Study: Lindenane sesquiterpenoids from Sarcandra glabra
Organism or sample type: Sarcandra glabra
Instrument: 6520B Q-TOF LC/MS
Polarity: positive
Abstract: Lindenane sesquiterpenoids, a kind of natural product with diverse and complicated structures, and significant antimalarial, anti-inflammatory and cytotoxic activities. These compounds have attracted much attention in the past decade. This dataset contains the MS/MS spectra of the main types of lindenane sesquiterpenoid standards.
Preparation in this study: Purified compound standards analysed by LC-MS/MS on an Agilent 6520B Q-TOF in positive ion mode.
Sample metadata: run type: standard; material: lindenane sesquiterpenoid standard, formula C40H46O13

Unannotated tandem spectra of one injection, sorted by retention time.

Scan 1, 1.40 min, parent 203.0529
m/z | height
--- | ---
59.0607 | 1
60.9337 | 1
73.0760 | 1
79.0547 | 1
118.0847 | 1
133.0662 | 1
142.0277 | 1
143.0290 | 2
144.1030 | 1
167.0340 | 1
169.0209 | 1
170.0785 | 1
170.1069 | 1
170.1729 | 1
203.0530 | 100

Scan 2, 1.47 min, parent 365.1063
m/z | height
--- | ---
59.0638 | 5
83.0114 | 4
113.0422 | 3
122.0633 | 3
124.0346 | 7
137.0406 | 5
137.0621 | 3
143.0314 | 53
143.1402 | 4
166.0500 | 5
167.0080 | 3
180.0603 | 8
185.0331 | 12
187.0557 | 8
201.0272 | 4
201.0533 | 4
202.0678 | 18
203.0561 | 37
203.1380 | 4
205.0612 | 5
205.1018 | 3
213.9798 | 9
214.0680 | 5
244.0761 | 25
244.1345 | 6
245.0843 | 14
264.1274 | 3
274.0922 | 3
275.0699 | 15
276.0734 | 10
305.0863 | 36
305.1568 | 8
305.2093 | 3
347.1063 | 5
349.0866 | 5
365.1019 | 100

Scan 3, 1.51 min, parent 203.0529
m/z | height
--- | ---
56.0434 | 18
62.9853 | 39
75.0091 | 20
83.0034 | 41
84.0008 | 21
86.0928 | 41
86.1137 | 32
92.0290 | 20
95.9830 | 18
97.0325 | 29
98.1011 | 78
98.1370 | 25
101.0088 | 70
102.0914 | 57
102.1309 | 20
109.0609 | 62
109.0981 | 28
113.9856 | 64
114.9437 | 18
116.0823 | 22
124.0173 | 37
125.1008 | 47
130.0985 | 41
130.1334 | 19
177.0636 | 64
203.0534 | 100

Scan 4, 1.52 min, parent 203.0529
m/z | height
--- | ---
59.0477 | 13
72.0812 | 29
77.0650 | 11
82.9984 | 100
83.1108 | 12
84.0118 | 32
96.9861 | 11
110.9977 | 11
114.0511 | 33
114.0808 | 15
119.0832 | 24
135.0452 | 12
140.8967 | 15
165.0160 | 13
198.1089 | 12

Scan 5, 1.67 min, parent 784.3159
m/z | height
--- | ---
183.0789 | 2
225.0942 | 3
437.1693 | 4
483.1718 | 4
499.1717 | 17
517.1900 | 2
531.1949 | 10
532.1983 | 3
555.1996 | 2
583.1828 | 2
599.2275 | 7
600.2350 | 3
617.2038 | 22
618.2039 | 9
632.2639 | 3
635.2117 | 2
649.2227 | 20
650.2252 | 8
651.2214 | 2
717.2469 | 13
718.2621 | 4
735.2349 | 2
736.2595 | 2
749.2802 | 100
749.4542 | 7
749.5688 | 4
749.6690 | 3
749.7350 | 3
749.8676 | 2
749.9927 | 2
750.2838 | 46
750.5126 | 3
750.8420 | 2
751.2881 | 11
767.2820 | 5
784.3172 | 62

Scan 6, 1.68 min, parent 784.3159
m/z | height
--- | ---
83.0507 | 43
105.0686 | 21
213.0978 | 24
223.0743 | 38
225.0876 | 100
237.0891 | 28
258.0864 | 26
351.1674 | 27
353.1458 | 21
365.1652 | 26
367.1594 | 28
379.1585 | 23
383.1645 | 22
389.1583 | 24
391.1574 | 37
393.1754 | 28
408.1719 | 21
409.1766 | 24
410.1756 | 23
419.1601 | 34
425.1756 | 36
436.1753 | 21
437.1786 | 58
438.1796 | 38
447.1599 | 25
454.1752 | 50
465.1725 | 65
466.1758 | 26
471.1847 | 36
479.1797 | 23
482.1706 | 35
483.1767 | 26
498.2090 | 22
499.1707 | 93
500.1747 | 42
531.1993 | 24

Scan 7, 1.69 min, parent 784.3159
m/z | height
--- | ---
83.0503 | 66
143.0827 | 22
169.0992 | 24
209.0948 | 23
213.0947 | 30
223.0770 | 49
225.0905 | 100
226.0973 | 22
237.0853 | 21
241.0851 | 21
265.0815 | 23
333.1613 | 22
335.1571 | 23
337.1530 | 23
347.1337 | 21
361.1521 | 21
363.1577 | 37
364.1514 | 34
365.1574 | 21
377.1482 | 36
379.1721 | 23
380.1804 | 23
389.1479 | 29
391.1636 | 39
392.1582 | 27
393.1531 | 30
408.1695 | 23
409.1797 | 25
411.1748 | 35
419.1593 | 36
425.1742 | 24
426.1719 | 24
436.1664 | 21
437.1728 | 42
438.1775 | 40
499.1674 | 31

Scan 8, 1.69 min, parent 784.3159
m/z | height
--- | ---
55.0548 | 99
83.0488 | 67
91.0533 | 36
105.0713 | 41
119.0876 | 50
129.0680 | 37
141.0672 | 47
142.0767 | 37
143.0854 | 36
155.0871 | 53
167.0797 | 36
169.1008 | 43
182.0682 | 41
183.0794 | 58
197.0956 | 100
198.0974 | 48
201.0887 | 36
211.0745 | 44
223.0781 | 81
225.0834 | 46
243.1110 | 45
245.1029 | 35
267.1160 | 38
293.1293 | 50
294.1340 | 81
296.1186 | 46
317.1254 | 53
319.1420 | 48
320.1232 | 35
325.1323 | 50
330.1371 | 48
331.1460 | 36
333.1310 | 58
335.1356 | 49
337.1528 | 59
359.1272 | 39

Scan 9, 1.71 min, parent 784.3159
m/z | height
--- | ---
437.1642 | 2
453.1657 | 2
454.1697 | 2
465.1688 | 4
482.1744 | 5
483.1718 | 2
499.1682 | 18
499.2599 | 3
500.1817 | 5
501.1951 | 2
518.1829 | 2
531.2045 | 14
532.1986 | 2
583.2065 | 2
599.2298 | 6
600.2192 | 3
617.1987 | 23
617.3479 | 2
618.2085 | 13
649.2292 | 24
650.2328 | 7
717.2448 | 12
718.2564 | 4
735.2710 | 3
749.2789 | 100
749.4619 | 5
749.6030 | 2
749.7038 | 2
750.2824 | 48
750.4771 | 4
750.5849 | 2
751.2873 | 10
767.2944 | 5
767.3859 | 2
768.3213 | 3
784.3144 | 58

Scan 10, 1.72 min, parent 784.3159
m/z | height
--- | ---
83.0518 | 10
212.0806 | 7
223.0727 | 9
224.0758 | 10
225.0880 | 21
241.0840 | 7
409.1676 | 8
425.1751 | 8
435.1570 | 7
437.1712 | 27
438.1716 | 10
453.1685 | 10
454.1682 | 14
455.1834 | 9
465.1713 | 23
466.1709 | 13
471.1755 | 9
472.1721 | 7
481.1600 | 8
482.1746 | 31
483.1774 | 14
485.1844 | 8
498.1982 | 21
499.1743 | 100
500.1802 | 35
517.1779 | 16
531.1976 | 65
532.2088 | 23
599.2224 | 34
600.2282 | 11
617.2036 | 35
618.1970 | 15
649.2179 | 18
717.2456 | 8
749.2748 | 58
750.2781 | 21

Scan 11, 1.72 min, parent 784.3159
m/z | height
--- | ---
83.0501 | 34
211.0763 | 21
215.0979 | 24
223.0777 | 55
224.0848 | 19
225.0900 | 100
351.1536 | 20
365.1574 | 23
377.1594 | 21
381.1635 | 23
383.1648 | 23
391.1659 | 23
393.1577 | 23
407.1600 | 22
409.1847 | 25
410.1830 | 21
411.1513 | 26
419.1608 | 37
425.1740 | 36
426.1793 | 22
435.1465 | 19
436.1677 | 27
437.1697 | 91
438.1789 | 39
453.1741 | 27
454.1776 | 32
455.1809 | 26
465.1628 | 38
466.1766 | 26
481.1586 | 20
482.1749 | 50
483.1803 | 21
498.2016 | 26
499.1761 | 70
500.1810 | 42
531.2064 | 27

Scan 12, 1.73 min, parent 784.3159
m/z | height
--- | ---
83.0495 | 87
93.0698 | 32
105.0675 | 38
223.0713 | 71
224.0807 | 44
225.0913 | 100
226.0955 | 30
229.0881 | 33
337.1573 | 29
349.1346 | 35
351.1612 | 30
353.1471 | 30
356.1391 | 28
365.1627 | 35
367.1522 | 34
373.1562 | 39
379.1317 | 29
381.1518 | 31
391.1606 | 50
392.1725 | 50
395.1554 | 36
408.1678 | 33
409.1774 | 77
410.1872 | 34
419.1635 | 42
421.1712 | 39
425.1731 | 48
426.1808 | 47
427.1778 | 32
437.1728 | 68
438.1791 | 51
447.1640 | 32
455.1767 | 35
465.1656 | 31
482.1641 | 38
499.1647 | 33

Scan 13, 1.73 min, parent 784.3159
m/z | height
--- | ---
55.0542 | 100
83.0474 | 83
91.0571 | 35
105.0699 | 55
119.0842 | 76
143.0840 | 59
155.0855 | 82
156.0923 | 46
165.0678 | 37
169.0981 | 43
179.0844 | 51
183.0798 | 53
184.0864 | 38
195.0822 | 51
197.0945 | 82
209.1005 | 44
211.0707 | 47
217.0928 | 47
223.0777 | 93
225.0934 | 52
245.0896 | 39
295.1387 | 42
306.1375 | 43
307.1478 | 36
308.1440 | 49
311.1300 | 39
315.1128 | 36
322.1348 | 40
323.1290 | 42
333.1361 | 55
335.1334 | 44
349.1363 | 36
351.1312 | 56
351.1732 | 43
355.1350 | 36
359.1429 | 44

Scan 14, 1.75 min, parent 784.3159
m/z | height
--- | ---
225.0835 | 4
423.1503 | 2
437.1724 | 3
453.1626 | 4
454.1767 | 2
465.1639 | 5
481.1534 | 3
482.1760 | 4
483.1797 | 5
497.1902 | 3
499.1725 | 21
500.1845 | 6
531.2031 | 18
532.2066 | 3
599.2219 | 9
600.2316 | 3
617.2007 | 25
618.2068 | 9
619.2147 | 3
631.2452 | 3
649.2266 | 26
649.3564 | 3
650.2412 | 8
717.2469 | 13
718.2643 | 5
735.2668 | 4
749.2790 | 100
749.5131 | 4
750.2846 | 47
750.5375 | 3
750.6038 | 2
751.1252 | 2
751.2814 | 13
767.2902 | 6
768.2960 | 4
784.3128 | 84

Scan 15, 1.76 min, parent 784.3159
m/z | height
--- | ---
207.0902 | 7
224.0816 | 11
225.0923 | 19
363.1761 | 8
397.1706 | 7
407.1584 | 9
409.1702 | 8
425.1700 | 8
436.1697 | 9
437.1728 | 28
438.1682 | 11
447.1465 | 8
453.1626 | 9
454.1886 | 10
455.1839 | 10
465.1678 | 16
466.1779 | 10
471.1890 | 12
481.1611 | 15
482.1740 | 40
483.1677 | 16
497.2001 | 8
498.2056 | 17
499.1757 | 100
500.1804 | 29
517.1927 | 10
531.1996 | 73
532.2034 | 20
599.2299 | 24
600.2255 | 9
617.2006 | 39
618.2109 | 14
649.2250 | 14
717.2563 | 12
749.2761 | 58
750.2844 | 29

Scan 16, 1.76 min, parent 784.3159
m/z | height
--- | ---
83.0488 | 70
223.0748 | 46
224.0787 | 38
225.0947 | 50
241.0818 | 26
353.1475 | 27
361.1553 | 30
365.1430 | 43
377.1510 | 28
379.1675 | 29
381.1781 | 24
391.1648 | 35
392.1693 | 29
393.1617 | 37
395.1696 | 31
408.1679 | 38
409.1756 | 39
411.1580 | 27
419.1628 | 39
423.1650 | 31
435.1540 | 24
436.1631 | 29
437.1710 | 72
438.1842 | 30
439.1830 | 27
447.1502 | 31
454.1774 | 37
465.1744 | 63
466.1689 | 38
471.1884 | 36
481.1691 | 32
482.1727 | 60
483.1677 | 35
498.1995 | 34
499.1813 | 100
500.1871 | 37

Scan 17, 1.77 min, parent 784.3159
m/z | height
--- | ---
55.0532 | 54
83.0492 | 65
167.0856 | 39
197.0940 | 36
211.0718 | 51
223.0768 | 75
224.0827 | 63
225.0864 | 100
229.0919 | 34
237.0898 | 32
251.1030 | 38
321.1602 | 33
337.1628 | 36
347.1532 | 39
361.1327 | 44
363.1815 | 34
373.1693 | 31
377.1504 | 33
379.1590 | 80
391.1670 | 31
392.1721 | 32
393.1658 | 50
394.1628 | 33
395.1730 | 34
401.1473 | 32
409.1792 | 52
410.1768 | 41
411.1661 | 35
419.1611 | 70
421.1529 | 45
423.1533 | 32
426.1780 | 30
437.1674 | 55
438.1832 | 31
482.1795 | 31
499.1658 | 41

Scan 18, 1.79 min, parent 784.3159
m/z | height
--- | ---
437.1568 | 4
481.1739 | 3
482.1740 | 5
483.1767 | 3
498.2271 | 2
499.1712 | 16
500.1733 | 4
517.1699 | 2
531.1965 | 10
532.2131 | 2
597.2244 | 3
599.2242 | 5
600.2123 | 2
614.2361 | 2
615.2308 | 2
617.2030 | 30
617.3025 | 3
618.1987 | 13
631.2642 | 4
649.2278 | 23
650.2287 | 10
651.2212 | 2
717.2546 | 15
718.2543 | 5
735.2693 | 2
749.2780 | 100
749.4607 | 7
749.5888 | 3
749.7618 | 2
750.2805 | 45
750.5231 | 3
751.2739 | 14
752.2776 | 2
767.2849 | 6
768.2996 | 3
784.3145 | 64

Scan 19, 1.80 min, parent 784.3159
m/z | height
--- | ---
225.0902 | 22
349.1618 | 8
390.1462 | 9
391.1652 | 12
409.1758 | 10
423.1552 | 11
437.1737 | 38
437.2404 | 8
438.1806 | 9
447.1548 | 9
451.1736 | 8
453.1678 | 19
454.1754 | 11
455.1863 | 14
465.1690 | 26
466.1776 | 12
471.1797 | 8
481.1743 | 11
482.1722 | 40
483.1774 | 15
499.1725 | 100
500.1779 | 24
514.1956 | 7
517.1781 | 11
531.2001 | 49
532.2068 | 20
599.2294 | 21
600.2259 | 15
617.2070 | 31
618.2042 | 14
649.2301 | 18
650.2264 | 8
717.2478 | 7
749.2778 | 47
750.2878 | 26
751.2812 | 8

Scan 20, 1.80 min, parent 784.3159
m/z | height
--- | ---
83.0502 | 39
167.0788 | 30
223.0778 | 34
225.0904 | 79
335.1421 | 23
351.1341 | 24
353.1261 | 24
364.1386 | 25
365.1509 | 25
379.1594 | 48
381.1255 | 30
381.1842 | 39
391.1714 | 24
393.1588 | 30
397.1695 | 31
408.1787 | 23
409.1801 | 25
410.1762 | 23
411.1625 | 28
419.1649 | 34
422.1689 | 26
423.1464 | 30
425.1686 | 26
426.1866 | 29
435.1528 | 24
437.1750 | 76
438.1762 | 29
439.1562 | 24
454.1716 | 35
465.1718 | 45
466.1749 | 35
471.1829 | 32
482.1627 | 60
498.2034 | 31
499.1754 | 100
500.1793 | 45

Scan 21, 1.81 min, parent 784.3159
m/z | height
--- | ---
83.0482 | 100
119.0851 | 24
193.1003 | 29
201.0859 | 24
223.0716 | 100
224.0793 | 26
225.0891 | 92
229.0824 | 24
237.0864 | 39
308.1181 | 23
317.0748 | 26
323.0977 | 34
326.1448 | 23
339.1313 | 23
349.1353 | 24
362.1226 | 30
363.1660 | 36
365.1424 | 22
377.1513 | 36
379.1696 | 38
391.1652 | 45
393.1774 | 39
398.1862 | 34
408.1704 | 23
409.1711 | 39
419.1631 | 28
421.1479 | 24
425.1619 | 31
426.1768 | 24
437.1720 | 48
438.1742 | 25
453.1574 | 28
465.1570 | 37
466.1686 | 34
482.1734 | 38
499.1772 | 38

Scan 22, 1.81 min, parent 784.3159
m/z | height
--- | ---
55.0562 | 100
55.0771 | 31
83.0486 | 66
105.0696 | 55
107.0462 | 30
129.0738 | 33
155.0820 | 42
165.0679 | 48
179.0875 | 28
197.0958 | 55
213.0871 | 28
223.0703 | 73
224.0766 | 27
229.0828 | 26
280.1191 | 29
291.1205 | 28
293.1323 | 35
294.1315 | 38
297.1186 | 31
304.1176 | 28
305.1291 | 33
307.1074 | 43
310.1240 | 27
319.1393 | 43
322.1293 | 30
323.1307 | 56
330.1355 | 29
337.1446 | 42
338.1094 | 27
340.1066 | 28
345.1313 | 30
347.1404 | 57
348.1570 | 27
351.1370 | 43
363.1376 | 27
381.1726 | 39

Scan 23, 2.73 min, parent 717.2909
m/z | height
--- | ---
83.0494 | 11
213.0957 | 6
223.0735 | 12
225.0898 | 96
226.0939 | 10
239.0628 | 8
241.0881 | 10
243.1038 | 18
325.1509 | 5
393.1890 | 6
403.1721 | 8
411.1917 | 5
421.1776 | 9
439.1883 | 29
440.1849 | 7
449.1719 | 23
450.1680 | 6
467.1848 | 100
468.1889 | 32
481.1975 | 12
482.2083 | 5
485.1913 | 14
486.2101 | 6
499.2098 | 19
500.2137 | 7
539.2348 | 8
557.2154 | 5
567.2266 | 24
568.2239 | 7
571.2628 | 5
585.2089 | 19
586.2217 | 7
599.2458 | 11
685.2681 | 13
686.2675 | 6
717.2881 | 67

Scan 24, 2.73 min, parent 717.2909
m/z | height
--- | ---
83.0488 | 5
119.0846 | 3
183.0795 | 7
197.0956 | 7
201.0871 | 3
211.0846 | 3
213.0883 | 8
215.1091 | 10
223.0759 | 18
225.0908 | 100
225.2182 | 4
226.0929 | 21
227.1060 | 9
239.0662 | 5
239.1071 | 5
240.0748 | 3
241.0844 | 10
242.0887 | 5
243.0996 | 18
247.1255 | 6
325.1451 | 3
393.1830 | 7
403.1645 | 6
411.1836 | 6
412.1904 | 3
421.1802 | 10
439.1892 | 21
440.1927 | 8
449.1723 | 13
450.1738 | 5
467.1868 | 38
468.1869 | 10
481.2009 | 7
485.1918 | 3
567.2130 | 4
717.2856 | 4

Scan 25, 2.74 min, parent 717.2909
m/z | height
--- | ---
83.0512 | 10
105.0672 | 3
141.0683 | 3
169.0973 | 3
183.0811 | 5
185.0946 | 4
197.0949 | 23
199.0764 | 4
201.0930 | 3
211.0757 | 4
213.0899 | 9
215.1063 | 10
223.0775 | 18
224.0815 | 4
225.0907 | 100
225.2618 | 3
226.0928 | 15
227.1061 | 9
239.0856 | 4
241.0873 | 11
242.0862 | 3
243.1044 | 6
247.1319 | 3
375.1678 | 4
393.1912 | 4
394.1797 | 3
403.1625 | 3
411.2036 | 5
421.1813 | 7
422.1839 | 3
439.1881 | 9
440.1916 | 3
449.1735 | 11
450.1799 | 2
467.1868 | 8
468.1828 | 7

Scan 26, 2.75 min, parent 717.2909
m/z | height
--- | ---
55.0583 | 17
83.0492 | 15
105.0679 | 12
129.0659 | 19
141.0714 | 29
142.0766 | 17
143.0867 | 19
153.0660 | 26
154.0792 | 54
155.0831 | 50
157.0990 | 10
165.0664 | 11
166.0772 | 19
167.0866 | 24
168.0520 | 11
169.0625 | 35
169.0993 | 81
170.1016 | 14
179.0830 | 21
181.0999 | 16
182.0732 | 51
183.0833 | 21
185.0938 | 11
187.1120 | 29
195.0804 | 25
196.0810 | 10
197.0940 | 100
210.0714 | 10
211.0700 | 14
213.0876 | 13
215.1063 | 14
223.0755 | 24
225.0901 | 29
226.0927 | 9
241.0829 | 14
317.1246 | 10

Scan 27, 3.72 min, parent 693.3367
m/z | height
--- | ---
59.0619 | 100
60.0616 | 2
693.3361 | 48

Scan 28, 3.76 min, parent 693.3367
m/z | height
--- | ---
59.0614 | 100
60.0615 | 3
693.3382 | 42

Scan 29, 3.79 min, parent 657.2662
m/z | height
--- | ---
59.0678 | 1
89.0545 | 1
297.1063 | 23
297.2609 | 1
297.3384 | 1
298.1190 | 2
383.1450 | 37
383.2716 | 3
383.8400 | 1
384.1444 | 8
384.3047 | 1
385.1453 | 1
581.1746 | 1
613.9230 | 1
657.2670 | 100

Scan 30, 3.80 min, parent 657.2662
m/z | height
--- | ---
297.1095 | 100
297.2508 | 4
297.3187 | 2
297.3655 | 2
298.1118 | 15
383.1455 | 100
383.3804 | 2
383.6754 | 1
383.8324 | 1
384.1491 | 23
384.2831 | 2
384.3633 | 1
385.1480 | 2
657.2728 | 21
